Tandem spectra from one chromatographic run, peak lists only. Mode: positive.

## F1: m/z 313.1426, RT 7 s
(313.145,38)
(296.218,5)
(296.191,11)
(295.216,14)
(288.912,4)
(253.080,3)
(246.152,6)
(205.086,23)
(205.076,3)
(204.902,4)
(186.896,5)
(165.125,4)
(149.023,100)
(121.030,2)
(119.102,2)
(98.977,4)
(91.056,93)

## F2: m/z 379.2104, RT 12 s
(319.142,2)
(318.998,6)
(318.966,3)
(276.972,10)
(275.007,10)
(274.974,8)
(260.956,2)
(258.963,15)
(258.942,8)
(257.966,5)
(256.999,8)
(256.967,22)
(250.974,4)
(249.077,3)
(234.967,3)
(232.964,18)
(214.987,4)
(214.953,100)
(198.963,2)
(196.943,8)
(172.944,16)
(154.932,5)
(149.023,10)
(98.977,3)

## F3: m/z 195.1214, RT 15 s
(177.098,4)
(176.998,4)
(163.027,4)
(159.023,10)
(158.988,23)
(136.040,4)
(135.034,2)
(134.968,4)
(133.078,4)
(116.961,100)
(114.946,8)
(98.970,50)
(92.927,4)
(89.054,6)
(88.932,14)
(71.947,3)
(56.963,3)

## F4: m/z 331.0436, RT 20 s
(314.126,13)
(313.098,9)
(295.207,11)
(287.038,100)
(269.029,49)
(254.101,13)
(251.018,17)
(243.049,12)
(227.017,6)
(225.041,54)
(224.097,4)
(207.031,34)
(206.079,5)
(199.060,6)
(197.995,4)
(195.029,6)
(183.035,7)
(181.053,17)
(179.039,6)
(163.042,7)
(150.015,8)
(149.013,8)
(138.013,4)
(127.994,5)
(124.000,7)
(109.985,4)
(91.048,6)
(56.964,10)

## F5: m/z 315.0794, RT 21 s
(297.138,3)
(297.117,7)
(287.137,3)
(269.168,13)
(257.077,6)
(256.855,13)
(255.114,19)
(254.854,16)
(227.118,20)
(225.847,6)
(213.104,9)
(212.093,3)
(211.131,6)
(206.842,3)
(204.919,11)
(202.971,9)
(198.864,7)
(197.078,6)
(150.977,100)
(135.005,2)
(114.895,21)
(114.888,4)
(112.895,13)
(100.916,10)
(98.923,27)
(96.922,10)
(82.944,5)
(80.948,16)

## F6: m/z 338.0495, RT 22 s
(321.220,13)
(280.089,13)
(224.788,45)
(203.935,32)
(179.040,100)
(177.044,95)
(114.889,48)
(112.904,8)
(112.893,36)

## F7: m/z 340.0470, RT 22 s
(323.101,48)
(286.768,100)
(228.817,12)
(208.015,12)
(207.983,8)
(181.036,51)
(179.037,4)
(177.045,11)
(176.005,18)
(170.849,7)
(166.948,7)
(116.892,9)
(114.893,17)
(112.895,46)
(96.921,3)
(90.058,3)

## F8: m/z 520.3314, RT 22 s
(520.338,100)
(503.356,17)
(503.301,5)
(503.287,8)
(459.880,8)
(421.997,19)
(421.939,15)
(340.020,5)
(324.023,4)
(320.717,7)
(272.821,9)
(270.831,4)
(257.993,6)
(242.078,13)
(241.991,8)
(192.038,5)
(191.985,22)
(183.006,3)
(177.116,8)
(176.007,13)
(165.966,2)
(133.086,16)
(114.894,6)
(112.897,10)
(89.076,5)
(89.061,2)
(89.058,5)

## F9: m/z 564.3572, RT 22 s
(564.356,87)
(547.333,44)
(482.930,15)
(481.937,24)
(466.780,47)
(466.756,15)
(465.950,52)
(464.954,38)
(399.920,28)
(398.932,22)
(383.952,28)
(317.923,22)
(316.920,30)
(310.850,20)
(302.946,17)
(301.952,100)
(300.951,59)
(294.875,50)
(292.878,40)
(284.812,14)
(270.834,22)
(234.918,17)
(219.949,14)
(218.944,58)
(137.943,26)
(136.941,85)
(114.892,28)
(112.896,59)

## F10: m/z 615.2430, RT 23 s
(615.247,100)
(597.228,50)
(554.868,18)
(516.861,77)
(516.827,23)
(516.658,22)
(514.863,45)
(434.828,31)
(418.901,17)
(414.913,13)
(336.892,29)
(334.893,13)
(318.917,37)
(316.920,33)
(297.123,17)
(294.872,38)
(292.879,28)
(278.899,28)
(270.826,21)
(238.910,18)
(236.914,37)
(234.914,27)
(220.938,15)
(218.942,19)
(138.937,25)
(136.939,33)
(114.894,29)
(112.895,27)

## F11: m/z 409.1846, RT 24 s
(409.183,100)
(311.141,1)
(310.947,1)
(310.848,32)
(308.847,4)
(268.831,1)
(236.913,1)
(234.918,3)
(212.971,2)
(212.870,8)
(210.874,3)
(138.939,2)
(136.940,7)
(114.893,19)
(112.896,9)

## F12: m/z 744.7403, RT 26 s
(646.997,21)
(646.767,43)
(602.826,12)
(586.803,24)
(564.931,23)
(564.797,12)
(564.762,46)
(548.794,36)
(548.773,15)
(546.797,11)
(490.832,22)
(482.916,14)
(466.784,100)
(464.795,14)
(450.816,14)
(384.951,13)
(382.943,22)
(368.853,38)
(334.904,19)
(316.919,20)
(302.952,14)
(294.871,28)
(292.875,63)
(286.809,22)
(234.919,11)
(218.941,30)
(136.941,26)
(112.899,18)

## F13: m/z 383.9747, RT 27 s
(383.976,100)
(367.270,5)
(346.023,3)
(339.995,1)
(339.978,3)
(337.970,7)
(301.950,3)
(301.934,1)
(300.948,1)
(293.981,10)
(286.109,1)
(285.979,2)
(284.973,2)
(280.965,1)
(219.946,2)
(218.942,3)
(202.968,2)
(200.037,3)
(164.164,1)
(138.059,3)
(137.947,1)
(136.942,5)
(59.051,1)

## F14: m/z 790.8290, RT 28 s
(648.897,29)
(510.933,19)
(416.882,18)
(404.206,75)
(387.182,100)
(316.914,5)
(267.117,23)
(160.905,4)
(105.071,12)

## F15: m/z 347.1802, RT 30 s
(347.183,100)
(330.012,2)
(329.010,3)
(303.032,21)
(302.970,2)
(301.018,3)
(287.114,2)
(287.040,5)
(287.007,2)
(285.022,8)
(265.058,2)
(249.049,3)
(249.022,4)
(243.014,4)
(220.957,3)
(215.050,4)
(213.043,2)
(199.058,3)
(195.026,2)
(172.986,2)
(166.950,7)
(151.097,4)
(142.103,3)
(138.974,2)
(136.940,5)
(116.133,3)
(115.124,5)
(99.096,3)

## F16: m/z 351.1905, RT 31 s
(351.193,100)
(333.246,2)
(333.202,1)
(307.196,1)
(291.147,2)
(291.120,2)
(291.093,4)
(291.055,1)
(290.184,1)
(269.150,2)
(269.112,2)
(269.064,1)
(252.923,1)
(219.165,1)
(173.122,2)
(136.945,2)
(135.075,1)
(112.895,1)
(55.055,1)

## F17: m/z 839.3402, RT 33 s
(839.339,11)
(453.166,100)
(425.135,31)

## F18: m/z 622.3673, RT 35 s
(622.375,100)
(453.169,8)
(432.257,4)
(426.138,6)
(415.212,6)
(404.207,12)
(387.181,31)
(337.109,5)
(281.097,3)
(267.121,3)
(219.175,83)
(135.077,2)
(105.070,4)

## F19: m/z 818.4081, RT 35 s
(818.409,21)
(432.237,50)
(415.211,100)
(404.206,13)
(387.180,24)
(281.138,6)
(135.081,3)
(119.085,12)

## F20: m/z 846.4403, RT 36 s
(846.442,17)
(432.238,42)
(415.211,100)
(295.118,2)
(281.138,7)
(135.081,4)
(119.086,12)

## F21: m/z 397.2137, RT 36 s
(277.107,6)
(263.133,4)
(216.944,3)
(199.135,4)
(199.115,4)
(195.126,4)
(173.097,2)
(171.118,3)
(133.063,4)
(119.085,100)
(115.057,5)
(111.039,2)
(107.085,3)
(91.054,3)
(69.036,3)

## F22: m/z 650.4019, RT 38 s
(650.403,100)
(590.108,3)
(454.170,3)
(453.163,2)
(438.203,3)
(432.240,21)
(415.213,49)
(387.180,2)
(281.135,6)
(236.196,2)
(219.173,67)
(203.139,3)
(135.080,5)
(119.085,10)

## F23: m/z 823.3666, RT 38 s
(455.156,2)
(453.160,13)
(437.193,100)
(415.209,2)
(409.196,3)
(409.158,18)

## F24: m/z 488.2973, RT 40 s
(488.297,100)
(453.356,2)
(435.353,1)
(417.327,1)
(415.210,19)
(193.195,1)
(119.082,3)
(102.127,4)
(74.098,28)

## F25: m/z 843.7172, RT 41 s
(457.165,6)
(456.159,11)
(455.163,10)
(453.172,100)
(453.130,2)
(429.142,5)
(416.214,4)
(415.220,18)

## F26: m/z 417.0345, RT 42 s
(283.145,3)
(136.083,6)
(135.080,9)
(133.064,2)
(121.092,17)
(120.089,63)
(119.086,100)
(107.088,2)
(91.055,2)

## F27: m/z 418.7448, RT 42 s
(401.344,38)
(383.318,21)
(383.280,16)
(365.320,18)
(351.255,5)
(337.105,9)
(250.115,7)
(249.113,12)
(205.193,4)
(159.119,5)
(136.083,5)
(135.080,3)
(133.061,10)
(122.094,6)
(121.091,21)
(120.088,100)
(119.111,6)
(119.085,76)
(105.068,4)
(92.057,3)
(91.053,3)

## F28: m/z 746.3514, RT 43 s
(746.341,5)
(453.167,2)
(432.237,45)
(415.211,100)
(315.124,3)
(281.137,8)
(135.080,4)
(119.086,12)

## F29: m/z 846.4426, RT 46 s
(846.439,12)
(432.237,33)
(415.210,100)
(281.138,7)
(135.080,3)
(119.085,10)

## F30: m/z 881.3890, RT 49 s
(881.388,12)
(467.182,100)
(453.167,16)
(437.191,4)

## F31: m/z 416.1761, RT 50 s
(399.205,4)
(398.204,2)
(282.142,6)
(281.138,3)
(185.096,4)
(136.083,8)
(135.081,14)
(134.068,2)
(133.065,5)
(120.089,60)
(119.086,100)
(107.086,3)
(91.056,2)

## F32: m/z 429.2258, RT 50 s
(429.227,100)
(411.328,2)
(369.210,8)
(369.181,54)
(369.043,2)
(369.005,4)
(313.136,4)
(313.118,24)
(309.176,9)
(309.134,2)
(299.031,4)
(257.057,6)
(223.168,5)
(135.081,3)
(133.103,22)
(119.086,62)
(107.086,3)
(88.114,2)

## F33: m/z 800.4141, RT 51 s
(800.413,17)
(432.236,29)
(415.210,100)
(386.207,28)
(369.182,55)
(313.120,12)
(281.138,8)
(135.080,2)
(119.086,10)

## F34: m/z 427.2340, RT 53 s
(427.235,100)
(410.321,13)
(410.214,2)
(409.324,4)
(409.292,1)
(392.286,2)
(391.324,5)
(391.309,1)
(367.248,1)
(363.331,3)
(341.039,1)
(307.179,1)
(284.177,4)
(283.178,5)
(177.119,1)
(134.090,1)
(133.084,2)
(120.087,1)
(119.085,2)
(89.061,1)
(88.117,1)
(71.084,1)
(59.063,33)
(57.070,1)

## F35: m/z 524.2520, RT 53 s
(524.253,10)
(507.227,6)
(451.165,100)
(433.153,8)
(395.100,20)
(387.193,8)
(377.091,5)
(331.131,12)

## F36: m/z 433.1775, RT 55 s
(416.214,100)
(415.206,3)
(398.206,3)
(282.141,14)
(281.139,10)
(136.084,10)
(135.081,14)
(134.068,5)
(133.065,9)
(120.089,25)
(119.086,37)
(107.086,3)

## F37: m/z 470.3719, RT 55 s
(470.365,100)
(453.335,59)
(453.173,11)
(435.341,15)
(417.337,10)
(399.331,13)
(399.309,3)
(389.377,3)
(389.345,9)
(327.207,13)
(312.145,3)
(303.148,2)
(279.237,6)
(277.161,2)
(265.180,4)
(215.203,5)
(184.067,3)
(177.112,5)
(171.174,2)
(133.092,2)
(133.085,5)
(102.131,3)
(89.060,5)
(74.099,2)
(71.091,1)
(67.056,2)

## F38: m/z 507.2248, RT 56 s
(472.347,8)
(472.306,3)
(463.141,4)
(451.164,100)
(447.238,6)
(445.145,5)
(433.150,8)
(419.165,3)
(395.103,24)
(387.181,10)
(377.082,8)
(373.193,3)
(343.008,2)
(339.250,9)
(339.031,2)
(331.132,21)
(319.187,2)
(287.144,2)
(165.041,3)

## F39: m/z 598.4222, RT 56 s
(598.430,13)
(581.457,4)
(581.372,3)
(554.166,6)
(538.392,3)
(538.308,3)
(536.166,3)
(536.138,3)
(371.229,4)
(360.188,6)
(230.247,100)
(200.239,7)
(184.073,2)
(163.074,3)

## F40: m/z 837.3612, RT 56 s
(837.364,20)
(495.215,19)
(453.166,100)
(423.225,4)
(423.156,81)
(421.214,4)
(416.213,4)
(415.212,3)

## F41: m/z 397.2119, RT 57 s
(380.298,3)
(380.208,5)
(362.270,2)
(355.213,4)
(337.208,12)
(263.126,17)
(256.961,4)
(247.131,2)
(216.952,2)
(207.103,4)
(199.111,2)
(187.111,2)
(159.118,4)
(157.103,4)
(150.027,3)
(149.023,6)
(135.080,11)
(133.066,6)
(119.085,100)
(117.070,2)
(107.084,6)
(101.059,2)

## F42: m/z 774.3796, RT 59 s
(774.376,10)
(714.166,4)
(714.136,5)
(672.131,3)
(654.135,4)
(432.239,40)
(415.211,100)
(413.884,3)
(397.204,3)
(360.179,11)
(343.154,10)
(281.137,10)
(163.075,14)
(135.078,4)
(119.084,13)

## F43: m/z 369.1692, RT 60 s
(352.298,23)
(352.163,33)
(352.149,5)
(351.308,30)
(351.249,8)
(334.281,20)
(333.285,5)
(313.128,22)
(313.102,17)
(296.104,7)
(278.091,47)
(277.085,36)
(260.085,7)
(260.075,13)
(222.098,4)
(219.100,32)
(215.140,12)
(215.083,10)
(194.070,16)
(193.070,9)
(173.095,100)
(158.071,8)
(157.066,7)
(145.100,28)
(133.066,56)
(133.031,3)
(119.083,5)
(117.073,11)

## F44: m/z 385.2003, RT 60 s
(385.197,14)
(368.385,6)
(367.189,4)
(350.277,3)
(283.158,6)
(273.096,3)
(265.150,11)
(251.126,45)
(235.136,5)
(171.121,4)
(149.020,2)
(147.077,2)
(135.080,3)
(133.064,100)
(105.070,4)
(101.059,2)

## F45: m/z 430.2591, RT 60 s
(430.255,63)
(413.227,3)
(413.197,35)
(395.324,6)
(395.278,6)
(349.309,5)
(349.288,3)
(333.308,6)
(281.248,5)
(279.124,23)
(263.231,3)
(261.112,3)
(251.123,15)
(225.188,2)
(133.064,44)
(120.095,2)
(119.084,13)
(115.075,4)
(88.113,100)

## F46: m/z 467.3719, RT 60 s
(467.378,100)
(450.150,99)
(449.378,19)
(449.358,51)
(431.356,87)
(431.343,25)
(425.165,6)
(413.350,70)
(407.172,54)
(407.147,12)
(403.365,35)
(403.351,12)
(394.088,48)
(371.338,6)
(338.026,36)
(337.020,17)
(321.238,8)
(319.046,5)
(291.229,15)
(277.221,25)
(257.088,10)
(239.138,14)
(134.074,3)
(133.073,7)
(133.066,28)
(117.072,10)

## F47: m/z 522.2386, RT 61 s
(522.240,22)
(505.221,30)
(449.147,100)
(393.085,36)
(385.168,3)
(337.025,9)
(265.105,5)
(260.992,4)
(105.071,4)

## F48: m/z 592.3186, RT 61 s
(592.316,100)
(575.404,3)
(532.349,4)
(532.265,1)
(512.451,3)
(512.415,28)
(495.379,10)
(429.174,3)
(417.165,6)
(393.075,2)
(365.132,3)
(317.186,2)
(293.179,1)
(280.094,2)
(279.115,2)
(279.085,2)
(104.105,2)
(88.112,15)
(88.078,1)

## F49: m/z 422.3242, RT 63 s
(422.327,100)
(405.305,3)
(405.161,33)
(387.320,2)
(387.267,1)
(369.273,1)
(363.245,2)
(349.194,1)
(349.097,36)
(347.986,1)
(293.033,8)
(287.154,1)
(277.210,2)
(227.050,3)
(225.123,1)
(177.127,1)
(175.026,2)
(175.014,2)
(147.116,1)
(144.104,2)
(137.138,1)
(119.027,1)
(109.100,1)
(95.087,1)
(85.030,5)
(81.070,2)

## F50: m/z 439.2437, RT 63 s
(422.365,26)
(422.342,20)
(421.354,13)
(404.270,26)
(403.320,33)
(261.111,86)
(256.964,65)
(240.153,15)
(232.958,15)
(214.955,80)
(171.115,9)
(133.067,68)
(121.100,11)
(119.086,100)
(89.061,6)
(88.110,15)

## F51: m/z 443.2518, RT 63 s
(443.253,100)
(389.335,18)
(322.996,8)
(170.150,2)
(147.121,6)
(119.088,9)
(59.062,18)

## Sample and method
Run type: pooled QC
Method: reversed phase LC-QTOF
Title: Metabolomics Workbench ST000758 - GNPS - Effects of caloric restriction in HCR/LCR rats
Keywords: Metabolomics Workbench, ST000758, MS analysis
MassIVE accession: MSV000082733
